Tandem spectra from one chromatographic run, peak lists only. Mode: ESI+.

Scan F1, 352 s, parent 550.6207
above 50% of base peak: 547.4534	547.2639	533.4581	532.3754	489.3870	387.9749	303.8311	236.9880	222.8620	125.0964

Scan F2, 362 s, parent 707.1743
above 50% of base peak: 707.1674 | 4-15%: 584.8053	556.5934	502.7946	374.0990	373.0941	369.3742	340.8334	302.8229	133.9741

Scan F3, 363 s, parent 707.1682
above 50% of base peak: 707.1679 | 4-15%: 447.1169	430.0922	372.1103	357.0696	356.0764	355.0723 | below 4%: 705.5219	373.1010	209.0289

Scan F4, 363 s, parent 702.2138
above 50% of base peak: 371.1016	356.0732	355.0735 | 15-50%: 447.1153	445.1312	430.0891	429.0941	341.0169	299.0653	223.0653

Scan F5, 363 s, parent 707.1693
above 50% of base peak: 707.1721 | 4-15%: 447.1202	431.0934	373.1058	371.0976	357.0730 | below 4%: 446.1261	445.1378	372.1065	225.0564

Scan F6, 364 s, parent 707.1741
above 50% of base peak: 707.1703 | 4-15%: 430.1013	375.0968	374.1079	372.1037	358.0668	301.0672	167.0556	149.0469 | below 4%: 341.2225

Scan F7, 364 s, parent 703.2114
above 50% of base peak: 430.0855	429.0885	372.1028	371.1051	223.0643 | 15-50%: 431.0758	356.0727	355.0715	281.0510	208.1030

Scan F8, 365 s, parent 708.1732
above 50% of base peak: 708.1676 | 15-50%: 432.0925 | 4-15%: 705.8398	373.0979	356.0760	283.0515	247.0121	224.0698	136.0627	87.0452

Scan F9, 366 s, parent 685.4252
above 50% of base peak: 685.4354 | 4-15%: 637.9785	497.3957	474.6519	430.6994	357.2692	353.2561	343.7825	306.8978	239.0626

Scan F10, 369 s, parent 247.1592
above 50% of base peak: 124.0862 | 15-50%: 165.1142	125.0902 | 4-15%: 247.1553	230.8855	219.9031	206.9867	206.1350	148.0835	100.9560

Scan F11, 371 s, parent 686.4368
above 50% of base peak: 686.4418 | 15-50%: 683.5579	663.9266	519.2736	488.2225	441.3065	353.0059	346.1530	287.1122	190.8971

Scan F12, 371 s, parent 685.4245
above 50% of base peak: 685.4328 | 15-50%: 190.9067 | 4-15%: 456.3086	439.2028	368.9823	354.2722	351.0186	299.1175	186.0114	123.0359

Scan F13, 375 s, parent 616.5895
above 50% of base peak: 616.5833	455.9861	393.9611	309.9525	289.9448 | 15-50%: 447.3812	363.1839	164.9637	158.9684	137.1337

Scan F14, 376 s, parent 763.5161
above 50% of base peak: 184.0731	101.0714 | 15-50%: 242.8419 | 4-15%: 761.5955	305.0917	268.8231	259.8951	194.0050	160.9824	102.0930

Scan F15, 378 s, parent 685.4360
above 50% of base peak: 685.4365 | below 4%: 190.9013

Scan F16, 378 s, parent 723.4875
above 50% of base peak: 685.4364 | 15-50%: 686.4408 | 4-15%: 664.4543	663.4555	607.3939	551.3197 | below 4%: 687.4406	608.4014	495.2645	439.2096

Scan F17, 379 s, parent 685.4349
above 50% of base peak: 685.4359 | below 4%: 685.5229

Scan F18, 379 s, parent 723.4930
above 50% of base peak: 685.4338 | 15-50%: 686.4373	663.4561 | 4-15%: 664.4559	607.3922	551.3280	495.2614 | below 4%: 687.4404	665.4592

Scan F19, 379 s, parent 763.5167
above 50% of base peak: 101.0716 | 15-50%: 184.0740 | 4-15%: 763.5166	761.5245	725.3200	436.8030	371.1013	337.1094	203.1684	193.1290

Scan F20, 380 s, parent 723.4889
above 50% of base peak: 685.4343 | 15-50%: 686.4397	663.4532 | 4-15%: 687.4440	664.4575	607.3973	551.3308	495.2654 | below 4%: 665.4623

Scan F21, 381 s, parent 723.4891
above 50% of base peak: 685.4352 | 15-50%: 686.4387 | 4-15%: 687.4437	664.4525	663.4581	607.3869	551.3257 | below 4%: 552.3394	495.2601	439.1995

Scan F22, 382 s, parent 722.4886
above 50% of base peak: 685.4330 | 15-50%: 686.4370	664.4557	663.4521 | 4-15%: 608.3923	607.3895	551.3314	495.2677 | below 4%: 665.4584	342.7761

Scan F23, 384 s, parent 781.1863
above 50% of base peak: 781.1868 | 4-15%: 447.1259	430.0894	373.1039	372.1001	371.0996	357.0755	356.0732	299.0605	223.0678

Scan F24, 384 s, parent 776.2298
above 50% of base peak: 371.1012	355.0708 | 15-50%: 503.1082	446.1187	429.0913	372.1016	341.0154	299.0614	281.0518	223.0657

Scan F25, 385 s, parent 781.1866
above 50% of base peak: 781.1902 | 4-15%: 445.1165	431.0878	373.1026	372.1057	371.1024	357.0676	356.0648	297.0851	124.0865

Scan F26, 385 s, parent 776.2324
above 50% of base peak: 371.1031	355.0688 | 15-50%: 446.1173	445.1139	429.0890	372.1046	299.0582	297.0813	281.0526	223.0638

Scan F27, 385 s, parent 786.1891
above 50% of base peak: 784.1889	783.1859	782.1846	184.0751 | 15-50%: 124.0898 | 4-15%: 786.1908	725.6752	664.4473	586.1716	125.0016

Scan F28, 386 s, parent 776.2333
above 50% of base peak: 371.1023	355.0729 | 15-50%: 446.1197	445.1299	372.1054	357.0789	356.0657	299.0599	297.0829	281.0534

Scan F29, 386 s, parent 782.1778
above 50% of base peak: 782.1884 | 15-50%: 663.4614	355.0681	299.0623	298.0869 | 4-15%: 780.1871	281.0411	226.0744	184.0746	122.0951

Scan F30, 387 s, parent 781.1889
above 50% of base peak: 781.1924 | 15-50%: 371.0992	355.0766	124.0896 | 4-15%: 553.2642	447.1194	429.0875	373.0892	338.1636	136.0439

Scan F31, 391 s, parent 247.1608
above 50% of base peak: 124.0874 | 15-50%: 148.0866 | 4-15%: 235.8912	225.8898	218.1666	189.1137	165.1127	125.0884	80.9461 | below 4%: 117.9606

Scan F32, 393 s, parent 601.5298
above 50% of base peak: 601.5292 | 15-50%: 282.2108 | 4-15%: 599.6172	599.4499	375.8901	352.8057	299.3057	265.0857	195.9950	190.8976

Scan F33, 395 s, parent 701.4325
above 50% of base peak: 701.4250 | 15-50%: 699.3440	308.8222 | 4-15%: 529.3322	419.2274	382.7038	352.7943	316.8494	259.9554	230.0523

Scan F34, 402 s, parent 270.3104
above 50% of base peak: 254.2478	186.2171	148.0858 | 15-50%: 182.0980

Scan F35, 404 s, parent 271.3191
above 50% of base peak: 271.3206	269.1084	254.2495	234.0879	173.0191

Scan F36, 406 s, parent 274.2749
above 50% of base peak: 274.2767 | 4-15%: 272.2551	256.2632	255.2520	254.2507	174.1034	127.8707

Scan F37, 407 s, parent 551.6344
above 50% of base peak: 551.6311 | 15-50%: 547.3825	497.3409	327.3424	298.3427	285.3016	282.2791	80.9480 | 4-15%: 191.9012	190.9031

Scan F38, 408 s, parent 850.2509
above 50% of base peak: 371.1012	355.0692 | 15-50%: 445.1222	429.0925	373.1011	372.1046	359.0250	356.0713	285.0132	281.0528

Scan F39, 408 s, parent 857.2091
above 50% of base peak: 857.2054	855.2060 | 4-15%: 448.1258	444.9762	373.1011	361.0236	357.0685	356.0786	301.0573	300.0641

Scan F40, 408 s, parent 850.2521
above 50% of base peak: 371.1040	355.0705 | 15-50%: 445.1160	429.0921	373.1046	372.1037	357.0666	341.0153	299.0657	297.0901

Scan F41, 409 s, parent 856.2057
above 50% of base peak: 856.2021 | 15-50%: 357.0663 | 4-15%: 818.2056	447.1197	373.1026	372.1018	371.1028	356.0739	355.0709	299.0584

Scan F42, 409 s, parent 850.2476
above 50% of base peak: 355.0719 | 15-50%: 445.1200	429.0883	372.1045	371.1023	357.0731	356.0712	299.0609	281.0522	149.0473

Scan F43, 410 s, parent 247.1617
above 50% of base peak: 124.0878 | 15-50%: 247.1608	206.1380	148.0857	125.0885 | 4-15%: 222.8645	189.1147	178.0984	158.9877	80.9506

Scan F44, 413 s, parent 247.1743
above 50% of base peak: 124.0869 | 4-15%: 206.1420	181.9779	165.1158	125.0898 | below 4%: 190.9094	182.9810	134.9610

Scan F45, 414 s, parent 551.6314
above 50% of base peak: 551.6337 | 15-50%: 298.3474 | 4-15%: 505.9567	488.7031	381.8514	363.8716	338.9143	140.0695	117.9654	80.9488

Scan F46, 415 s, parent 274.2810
above 50% of base peak: 256.2627	255.2456	214.1051	107.9688	99.0323	80.9496 | 15-50%: 235.8504	190.9003

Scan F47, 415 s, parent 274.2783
above 50% of base peak: 274.2782 | 4-15%: 250.8904	229.0491 | below 4%: 256.2626

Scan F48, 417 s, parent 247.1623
above 50% of base peak: 124.0875 | 15-50%: 148.0927 | 4-15%: 199.9880	162.9752	158.9898	80.9473 | below 4%: 85.0985

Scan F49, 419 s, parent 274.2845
above 50% of base peak: 256.2591	255.2533	215.0466

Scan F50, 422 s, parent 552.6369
above 50% of base peak: 550.6299 | 15-50%: 552.6367 | below 4%: 386.7574	371.0953	341.1541	319.2609	296.3365	282.2877	191.0337	80.9479

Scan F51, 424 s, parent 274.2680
above 50% of base peak: 255.2300	226.1673	208.8936	107.9652 | 15-50%: 80.9481

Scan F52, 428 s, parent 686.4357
above 50% of base peak: 686.4323 | 4-15%: 684.4415	684.2107	620.5328	330.8359	319.2289	284.9128	234.0337	213.0017	174.9346

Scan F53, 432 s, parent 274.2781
above 50% of base peak: 274.2752 | 4-15%: 256.2756	107.9632	80.9464 | below 4%: 255.2537

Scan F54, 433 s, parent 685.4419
above 50% of base peak: 685.4344 | 4-15%: 429.0934	359.0361	242.1175 | below 4%: 683.4544	682.4052	355.0612	216.9289	187.9919	147.0665

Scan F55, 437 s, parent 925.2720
above 50% of base peak: 371.0977 | 15-50%: 446.1252	445.1284	429.0867	372.1002	357.0652	356.0726	355.0688	281.0483	239.1018

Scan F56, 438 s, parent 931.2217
above 50% of base peak: 931.2308	929.2262 | 15-50%: 430.1060	373.0980 | 4-15%: 757.9710	448.1226	371.0924	357.3766	344.7689	301.0671

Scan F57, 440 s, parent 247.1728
above 50% of base peak: 124.0878 | 4-15%: 235.9063	166.1171	165.1113	148.0877	125.0724	124.0420	123.8419	80.9508	80.9238

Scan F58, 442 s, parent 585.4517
above 50% of base peak: 585.4507 | 15-50%: 216.9289	82.9450 | 4-15%: 443.1551	371.2441	369.7952	263.1097	190.9069	129.0894	80.9465

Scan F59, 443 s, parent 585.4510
above 50% of base peak: 585.4496 | 4-15%: 471.7969	469.7670	350.9253	340.9160	281.2913	218.9271	124.0429	90.9776	82.9435

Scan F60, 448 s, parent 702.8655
above 50% of base peak: 226.9488 | 15-50%: 498.9036	434.8485	430.9070	297.9698	184.9189 | 4-15%: 679.5161	657.2570	383.0256	233.8827

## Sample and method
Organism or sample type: Homo sapiens
Acquired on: maXis
Study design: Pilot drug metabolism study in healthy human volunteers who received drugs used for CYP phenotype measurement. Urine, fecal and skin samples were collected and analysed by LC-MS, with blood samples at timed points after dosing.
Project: DrugMetabolism
